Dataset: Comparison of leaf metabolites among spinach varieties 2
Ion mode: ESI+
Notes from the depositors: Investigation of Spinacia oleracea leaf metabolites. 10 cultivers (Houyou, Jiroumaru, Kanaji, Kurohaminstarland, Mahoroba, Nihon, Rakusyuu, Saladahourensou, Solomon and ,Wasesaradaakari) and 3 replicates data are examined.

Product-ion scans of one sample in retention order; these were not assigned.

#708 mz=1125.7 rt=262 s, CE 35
995.7:5 996.7:6 1066.6:87 1067.6:100 1096.6:4 1106.7:18 1107.7:24

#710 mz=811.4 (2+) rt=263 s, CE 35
665.9:6 666.6:7 680.2:42 681.1:7 722.7:12 727.7:4 736.7:100 737.5:18 788.2:16 793.6:7 801.8:6 1065.5:7 1066.6:5 1164.6:15 1165.6:10 1221.6:5 1222.6:6

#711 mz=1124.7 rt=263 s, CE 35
994.6:6 995.6:7 1065.6:74 1066.7:100 1105.7:18 1106.7:24

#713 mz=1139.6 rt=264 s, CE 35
1081.5:100 1121.6:40

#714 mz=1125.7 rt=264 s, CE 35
995.6:7 996.6:6 1039.7:4 1066.1:21 1066.9:84 1067.8:100 1106.7:18 1107.7:28

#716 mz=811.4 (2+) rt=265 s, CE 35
666.5:5 680.4:46 681.5:6 722.8:11 728.1:5 737.0:100 788.4:16 794.1:5 1066.6:4 1164.7:8 1165.5:12

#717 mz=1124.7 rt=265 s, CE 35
994.6:6 995.6:6 1065.7:88 1066.6:100 1096.7:4 1105.7:18 1106.7:25

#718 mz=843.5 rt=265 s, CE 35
696.8:38 756.1:47 768.9:100 795.7:75

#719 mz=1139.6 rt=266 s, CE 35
1010.6:4 1081.6:100 1121.6:40

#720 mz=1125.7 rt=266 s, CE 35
995.6:7 996.7:4 1039.6:4 1066.6:91 1067.7:100 1106.7:19 1107.8:24

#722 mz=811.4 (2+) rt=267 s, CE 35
665.9:8 666.5:11 680.2:70 680.9:12 722.7:17 728.1:6 736.4:79 737.1:100 788.2:26 789.0:5 793.3:13 794.1:5 801.7:8 994.5:7 1065.5:11 1066.5:6 1164.5:21 1165.6:15 1166.6:5 1221.6:9 1222.6:8

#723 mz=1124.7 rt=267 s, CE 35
994.6:7 995.6:8 1038.6:4 1065.7:96 1066.6:100 1105.7:23 1106.7:25

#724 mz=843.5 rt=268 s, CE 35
449.5:23 696.6:70 752.7:100 769.5:38 781.6:37 825.6:71

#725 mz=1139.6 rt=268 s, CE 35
1010.7:4 1081.6:100 1121.6:39

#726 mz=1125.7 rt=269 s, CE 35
996.6:7 1066.8:34 1067.7:100 1097.7:4 1106.9:7 1107.7:28

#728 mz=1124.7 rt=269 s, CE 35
994.6:8 995.6:7 1037.7:5 1065.7:100 1066.7:98 1105.7:25 1106.7:25

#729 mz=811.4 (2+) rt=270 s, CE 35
666.2:15 667.0:4 680.1:69 681.0:14 722.7:16 728.0:7 736.3:69 737.1:100 788.1:25 789.1:8 793.2:10 794.1:8 801.8:10 994.5:5 1065.5:9 1066.6:7 1164.5:21 1165.5:15 1166.6:4 1221.5:7 1222.5:6

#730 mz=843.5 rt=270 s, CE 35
411.2:88 462.4:80 472.2:47 815.3:100

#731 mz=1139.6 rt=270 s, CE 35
1010.6:4 1081.6:100 1121.6:38

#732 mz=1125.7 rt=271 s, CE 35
995.6:5 996.7:8 1065.8:9 1066.7:69 1067.7:100 1106.7:17 1107.7:24

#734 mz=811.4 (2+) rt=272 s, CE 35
666.5:14 680.3:53 681.1:12 722.8:8 723.6:6 728.2:9 736.8:100 737.5:25 788.3:15 789.1:6 793.7:12 794.5:4 801.8:4 1065.3:5 1066.5:8 1164.5:7 1165.5:20 1166.6:6 1221.6:5 1222.7:6

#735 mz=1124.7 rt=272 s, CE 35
994.6:7 995.7:7 1065.7:86 1066.7:100 1105.7:19 1106.7:27

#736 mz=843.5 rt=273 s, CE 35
598.3:100

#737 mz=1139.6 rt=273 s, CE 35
1081.6:100 1121.6:39

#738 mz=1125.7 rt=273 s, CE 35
996.6:7 1066.6:25 1067.6:100 1097.7:4 1107.1:11 1107.8:17

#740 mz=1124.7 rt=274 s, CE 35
995.6:8 1065.6:32 1066.6:100 1096.8:4 1105.7:7 1106.7:27

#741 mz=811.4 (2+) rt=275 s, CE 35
666.2:14 667.0:4 679.9:18 680.5:36 722.8:9 723.5:6 727.9:6 736.8:100 737.5:23 788.4:20 793.4:4 794.2:6 801.8:4 1066.5:6 1164.5:8 1165.6:15 1221.6:4 1222.6:7

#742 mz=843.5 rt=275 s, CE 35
615.4:100

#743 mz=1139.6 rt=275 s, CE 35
1010.5:4 1081.6:100 1111.6:4 1121.6:40

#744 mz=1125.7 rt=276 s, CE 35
995.6:5 996.7:6 1066.0:16 1066.8:77 1067.7:100 1106.7:14 1107.6:34

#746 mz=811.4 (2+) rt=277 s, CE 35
666.1:11 680.1:44 680.9:9 722.7:13 736.6:100 737.4:18 788.2:19 789.1:4 793.2:6 794.1:4 801.7:7 1065.4:6 1066.5:4 1164.6:15 1165.6:11 1166.6:4 1221.6:6

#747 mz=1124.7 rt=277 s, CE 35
994.7:5 995.7:8 1065.7:73 1066.7:100 1105.8:16 1106.7:25

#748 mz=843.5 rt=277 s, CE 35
416.3:100 490.0:32 704.8:97

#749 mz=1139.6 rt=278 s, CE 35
1081.6:100 1121.6:39

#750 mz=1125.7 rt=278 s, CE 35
995.7:7 996.7:7 1066.6:94 1067.7:100 1096.7:5 1106.7:23 1107.8:29

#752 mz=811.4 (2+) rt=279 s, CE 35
666.5:13 679.9:17 680.5:36 722.7:10 728.2:5 736.7:100 737.5:35 788.5:17 793.3:5 794.2:6 802.1:6 1065.5:4 1066.7:7 1164.5:8 1165.5:15 1221.5:5 1222.6:8

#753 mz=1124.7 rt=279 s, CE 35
994.6:5 995.6:7 1038.7:5 1065.6:55 1066.6:100 1096.8:5 1105.7:11 1106.7:27

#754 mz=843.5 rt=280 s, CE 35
472.4:30 696.3:100 752.9:96

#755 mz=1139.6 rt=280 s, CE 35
1081.6:100 1121.6:40

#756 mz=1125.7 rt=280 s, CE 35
996.6:5 1039.6:4 1066.6:54 1067.7:100 1106.6:12 1107.7:26

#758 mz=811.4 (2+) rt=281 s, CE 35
666.1:23 680.2:74 681.0:10 722.7:18 727.8:7 728.6:4 736.3:86 737.1:100 788.2:28 789.0:6 793.3:9 794.1:8 801.8:11 994.5:6 1065.5:12 1066.5:7 1164.5:23 1165.5:17 1221.6:12 1222.6:6

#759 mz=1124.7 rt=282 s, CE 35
994.5:7 995.7:9 1065.7:92 1066.6:100 1105.7:21 1106.7:27

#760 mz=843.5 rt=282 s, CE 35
348.5:53 658.7:75 769.0:100 799.3:8 811.1:29

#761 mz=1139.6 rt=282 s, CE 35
1081.6:100 1121.6:38

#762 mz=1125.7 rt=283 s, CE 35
996.6:6 1066.9:32 1067.7:100 1106.8:6 1107.7:24

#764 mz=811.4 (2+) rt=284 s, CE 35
666.1:14 679.8:21 680.5:35 722.7:12 727.6:4 736.7:100 737.5:17 787.9:9 788.6:13 793.3:8 802.0:8 1065.5:7 1066.5:5 1164.5:14 1165.6:13 1221.6:5 1222.6:5

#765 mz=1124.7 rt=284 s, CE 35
994.6:4 995.7:6 1065.7:68 1066.6:100 1105.7:15 1106.8:23

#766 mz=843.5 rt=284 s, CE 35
583.4:24 642.1:48 664.9:100 801.8:39 802.9:53

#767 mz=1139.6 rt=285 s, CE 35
1010.5:5 1080.9:4 1081.6:100 1121.6:39

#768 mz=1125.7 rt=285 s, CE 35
995.7:6 996.6:6 1039.7:5 1066.6:80 1067.6:100 1097.7:4 1106.7:15 1107.7:27

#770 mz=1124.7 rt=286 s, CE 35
995.6:7 1065.7:39 1066.7:100 1105.6:6 1106.7:26

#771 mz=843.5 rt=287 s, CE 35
410.1:23 489.1:64 696.3:100 753.0:66 761.8:79

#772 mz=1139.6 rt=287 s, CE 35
1081.6:100 1121.6:37

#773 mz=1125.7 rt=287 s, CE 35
995.6:6 996.6:7 1066.6:84 1067.6:100 1106.7:18 1107.7:23

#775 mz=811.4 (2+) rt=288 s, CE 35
666.1:15 667.0:4 680.2:58 681.0:10 722.4:8 723.1:12 727.7:5 736.4:49 737.1:100 787.9:7 788.6:19 793.5:6 794.2:5 801.9:7 995.6:5 1065.6:8 1066.5:6 1164.6:15 1165.5:15 1166.7:5 1221.6:9 1222.6:7

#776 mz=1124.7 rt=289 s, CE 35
995.5:6 1038.6:4 1065.7:52 1066.7:100 1105.7:11 1106.7:28

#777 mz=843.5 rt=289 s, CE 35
682.4:100

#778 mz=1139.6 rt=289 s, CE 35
1081.6:100 1082.6:4 1121.6:39

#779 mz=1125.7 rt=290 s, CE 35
996.7:9 1039.6:5 1065.9:6 1067.0:58 1067.7:100 1107.1:13 1107.7:26

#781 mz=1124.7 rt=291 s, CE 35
994.6:4 995.6:7 1065.7:49 1066.6:100 1105.7:12 1106.7:26

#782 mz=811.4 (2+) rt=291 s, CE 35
666.3:9 680.4:55 722.8:10 728.1:6 736.8:100 737.5:26 788.3:17 789.0:5 793.6:9 801.9:4 1065.7:4 1066.6:6 1164.5:12 1165.6:13 1166.6:4 1222.5:7

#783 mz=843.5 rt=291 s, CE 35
561.2:52 606.2:17 766.4:100

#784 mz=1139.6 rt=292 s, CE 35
1010.6:5 1081.5:100 1121.6:38
